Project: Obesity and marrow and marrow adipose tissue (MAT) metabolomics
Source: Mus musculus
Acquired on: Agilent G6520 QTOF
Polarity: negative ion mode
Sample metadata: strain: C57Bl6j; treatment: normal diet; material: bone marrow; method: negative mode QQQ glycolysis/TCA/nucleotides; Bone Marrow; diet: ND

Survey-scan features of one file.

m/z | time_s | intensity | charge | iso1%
552.772 | 545 | 1.1e3 | - | -
616.745 | 546 | 1.8e3 | - | -
738.675 | 546 | 1.8e3 | - | -
574.815 | 546 | 1.6e3 | - | -
951.611 | 546 | 1.3e3 | - | -
847.623 | 546 | 1.3e3 | - | -
875.635 | 546 | 1.2e3 | - | -
786.683 | 547 | 2.1e3 | - | -
844.644 | 547 | 1.8e3 | - | -
1052.580 | 547 | 1.7e3 | - | -
1010.559 | 547 | 1.6e3 | - | -
870.641 | 547 | 1.6e3 | - | -
928.613 | 547 | 1.4e3 | - | -
820.658 | 547 | 1.2e3 | - | -
678.719 | 547 | 1.1e3 | - | -
411.994 | 547 | 1.1e3 | - | -
720.714 | 548 | 2.4e3 | - | -
670.761 | 548 | 2.1e3 | - | -
874.659 | 548 | 1.9e3 | - | -
818.692 | 548 | 1.7e3 | - | -
566.774 | 548 | 1.6e3 | - | -
1162.542 | 548 | 1.4e3 | - | -
904.610 | 548 | 1.4e3 | - | -
888.639 | 548 | 1.3e3 | - | -
156.964 | 548 | 1.2e3 | - | -
994.601 | 548 | 1.2e3 | - | -
1174.506 | 548 | 1.2e3 | - | -
970.643 | 548 | 1.2e3 | - | -
1118.519 | 548 | 1.1e3 | - | -
778.698 | 549 | 2.0e3 | - | -
842.636 | 549 | 1.7e3 | - | -
564.867 | 549 | 1.7e3 | - | -
1062.583 | 549 | 1.1e3 | - | -
846.638 | 550 | 2.6e3 | - | -
518.785 | 550 | 2.5e3 | - | -
740.671 | 550 | 2.1e3 | - | -
838.649 | 550 | 1.6e3 | - | -
890.640 | 550 | 1.5e3 | - | -
1050.575 | 550 | 1.4e3 | - | -
929.600 | 550 | 1.2e3 | - | -
680.718 | 551 | 2.5e3 | - | -
468.859 | 551 | 2.0e3 | - | -
828.667 | 551 | 1.8e3 | - | -
848.634 | 551 | 1.5e3 | - | -
886.636 | 551 | 1.5e3 | - | -
736.668 | 551 | 1.4e3 | - | -
780.667 | 551 | 1.4e3 | - | -
508.850 | 551 | 1.3e3 | - | -
578.737 | 551 | 1.2e3 | - | -
735.671 | 551 | 1.2e3 | - | -
947.615 | 551 | 1.2e3 | - | -
152.939 | 552 | 1.3e3 | - | -
419.067 | 552 | 1.2e3 | - | -
895.625 | 552 | 1.2e3 | - | -
1008.565 | 553 | 1.2e3 | - | -
486.811 | 553 | 1.1e3 | - | -
362.899 | 554 | 2.7e3 | - | -
320.890 | 554 | 2.3e3 | - | -
484.893 | 554 | 1.5e3 | - | -
444.821 | 554 | 1.4e3 | - | -
792.631 | 554 | 1.1e3 | - | -
183.964 | 555 | 4.7e3 | - | -
335.081 | 555 | 4.7e3 | - | -
300.041 | 555 | 3.9e3 | - | -
268.803 | 555 | 2.2e3 | - | -
250.837 | 555 | 2.1e3 | - | -
180.068 | 555 | 2.0e3 | - | -
150.887 | 555 | 1.9e3 | - | -
538.693 | 555 | 1.5e3 | - | -
296.927 | 555 | 1.4e3 | - | -
684.692 | 555 | 1.3e3 | - | -
164.072 | 555 | 1.2e3 | - | -
486.889 | 555 | 1.2e3 | - | -
444.977 | 555 | 1.1e3 | - | -
130.088 | 556 | 4.6e3 | - | -
152.884 | 556 | 1.7e3 | - | -
692.665 | 556 | 1.5e3 | - | -
636.697 | 556 | 1.3e3 | - | -
96.923 | 556 | 1.3e3 | - | -
745.645 | 556 | 1.3e3 | - | -
446.817 | 556 | 1.2e3 | - | -
280.897 | 557 | 3.0e3 | - | -
206.011 | 557 | 2.1e3 | - | -
298.842 | 557 | 2.0e3 | - | -
364.895 | 557 | 1.7e3 | - | -
588.697 | 557 | 1.7e3 | - | -
518.777 | 557 | 1.6e3 | - | -
124.108 | 557 | 1.3e3 | - | -
478.738 | 557 | 1.3e3 | - | -
834.669 | 557 | 1.2e3 | - | -
540.688 | 557 | 1.1e3 | - | -
526.744 | 558 | 2.1e3 | - | -
316.809 | 558 | 1.7e3 | - | -
686.667 | 558 | 1.4e3 | - | -
270.999 | 558 | 1.3e3 | - | -
808.584 | 558 | 1.2e3 | - | -
646.658 | 558 | 1.2e3 | - | -
640.672 | 558 | 1.1e3 | - | -
248.840 | 558 | 1.1e3 | - | -
338.856 | 558 | 1.1e3 | - | -
